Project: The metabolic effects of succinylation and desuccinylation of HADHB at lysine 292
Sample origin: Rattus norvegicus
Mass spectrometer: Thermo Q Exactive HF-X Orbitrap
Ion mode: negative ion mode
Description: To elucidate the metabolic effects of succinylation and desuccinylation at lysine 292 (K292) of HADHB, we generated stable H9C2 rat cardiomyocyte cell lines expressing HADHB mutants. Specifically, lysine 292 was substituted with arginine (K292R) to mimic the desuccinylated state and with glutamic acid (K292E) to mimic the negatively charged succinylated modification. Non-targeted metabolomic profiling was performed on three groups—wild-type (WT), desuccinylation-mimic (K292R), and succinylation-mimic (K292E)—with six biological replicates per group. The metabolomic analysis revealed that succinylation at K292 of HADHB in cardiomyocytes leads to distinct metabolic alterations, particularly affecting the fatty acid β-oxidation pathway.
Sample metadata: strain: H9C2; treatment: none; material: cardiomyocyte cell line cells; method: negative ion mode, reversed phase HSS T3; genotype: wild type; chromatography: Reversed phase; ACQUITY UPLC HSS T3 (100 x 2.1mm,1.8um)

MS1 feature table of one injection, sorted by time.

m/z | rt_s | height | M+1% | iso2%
279.124 | 340 | 1.3e6 | - | -
236.142 | 340 | 1.1e6 | - | -
846.625 | 340 | 1.1e6 | - | -
235.097 | 340 | 6.9e5 | - | -
776.562 | 340 | 6.9e5 | - | -
759.562 | 340 | 5.6e5 | - | -
251.113 | 340 | 4.3e6 | - | -
314.161 | 340 | 1.8e6 | - | -
191.071 | 340 | 1.0e6 | - | -
287.090 | 340 | 8.4e5 | - | -
290.140 | 340 | 7.1e5 | - | -
185.154 | 341 | 2.1e6 | - | -
194.045 | 341 | 8.7e5 | - | -
437.266 | 341 | 8.1e5 | - | -
197.909 | 341 | 7.9e5 | - | -
154.868 | 341 | 5.7e5 | - | -
232.134 | 342 | 3.0e6 | - | -
167.107 | 342 | 2.0e6 | - | -
197.807 | 342 | 1.7e6 | - | -
236.970 | 342 | 1.6e6 | - | -
498.290 | 342 | 1.4e6 | 39 | -
84.008 | 342 | 1.0e6 | - | -
342.246 | 342 | 7.6e5 | - | -
215.108 | 342 | 6.6e5 | - | -
247.097 | 342 | 5.0e5 | - | -
526.292 | 343 | 1.3e6 | - | -
283.154 | 343 | 1.1e6 | - | -
634.285 | 343 | 9.5e5 | - | -
600.325 | 343 | 9.2e5 | - | -
348.275 | 343 | 7.3e5 | - | -
520.216 | 343 | 5.8e5 | - | -
351.034 | 343 | 6.4e6 | 24 | 51
224.028 | 343 | 3.6e6 | - | -
311.185 | 343 | 2.2e6 | - | -
225.025 | 343 | 2.1e6 | - | -
281.140 | 343 | 2.0e6 | - | -
401.301 | 343 | 2.0e6 | - | -
445.187 | 343 | 1.1e6 | - | -
505.207 | 343 | 8.3e5 | - | -
116.937 | 343 | 6.7e5 | - | -
435.251 | 343 | 6.3e5 | - | -
481.164 | 343 | 5.0e5 | - | -
78.958 | 344 | 6.7e6 | - | -
177.091 | 344 | 6.6e6 | 11 | -
161.060 | 344 | 3.8e6 | - | -
146.036 | 344 | 2.4e6 | - | -
180.102 | 344 | 2.3e6 | - | -
235.134 | 344 | 2.1e6 | - | -
227.030 | 344 | 1.4e6 | - | -
857.519 | 344 | 1.0e6 | 48 | -
345.110 | 344 | 9.7e5 | - | -
133.065 | 344 | 9.0e5 | - | -
377.201 | 344 | 9.0e5 | - | -
766.532 | 344 | 7.9e5 | - | -
102.019 | 344 | 7.5e5 | - | -
167.053 | 344 | 7.0e5 | - | -
738.536 | 344 | 7.0e5 | - | -
299.185 | 344 | 5.8e5 | - | -
558.334 | 344 | 5.3e5 | - | -
847.617 | 344 | 4.9e5 | - | -
207.139 | 345 | 4.1e6 | 12 | -
301.120 | 345 | 3.6e6 | 17 | -
285.170 | 345 | 8.2e5 | - | -
739.539 | 345 | 7.3e5 | - | -
333.133 | 345 | 7.3e5 | - | -
571.287 | 345 | 6.9e5 | - | -
159.938 | 345 | 5.6e5 | - | -
153.091 | 346 | 6.4e6 | - | -
315.180 | 346 | 6.2e6 | - | -
269.121 | 346 | 3.6e6 | - | -
158.081 | 346 | 8.6e5 | - | -
285.271 | 346 | 5.3e5 | - | -
283.191 | 346 | 5.3e5 | - | -
280.168 | 346 | 5.3e5 | - | -
265.144 | 346 | 5.6e6 | 18 | -
259.137 | 346 | 2.3e6 | - | -
304.212 | 346 | 1.4e6 | - | -
175.077 | 346 | 8.7e5 | - | -
199.804 | 346 | 8.6e5 | - | -
226.180 | 346 | 6.5e5 | - | -
309.280 | 346 | 4.9e5 | - | -
189.112 | 347 | 4.0e6 | - | -
227.129 | 347 | 3.3e6 | 16 | -
329.232 | 347 | 2.7e6 | - | -
179.107 | 347 | 2.4e6 | - | -
201.956 | 347 | 1.5e6 | - | -
281.085 | 347 | 1.3e6 | - | -
422.164 | 347 | 1.2e6 | - | -
183.138 | 347 | 8.6e5 | - | -
286.201 | 347 | 8.6e5 | - | -
842.594 | 347 | 8.5e5 | - | -
209.108 | 347 | 7.0e5 | - | -
262.157 | 347 | 6.3e5 | - | -
115.920 | 347 | 5.4e5 | - | -
176.092 | 347 | 5.2e5 | - | -
259.156 | 348 | 9.5e5 | - | -
95.024 | 348 | 5.6e5 | - | -
163.039 | 349 | 2.3e6 | - | -
184.105 | 349 | 1.6e6 | - | -
195.066 | 349 | 1.0e6 | - | -
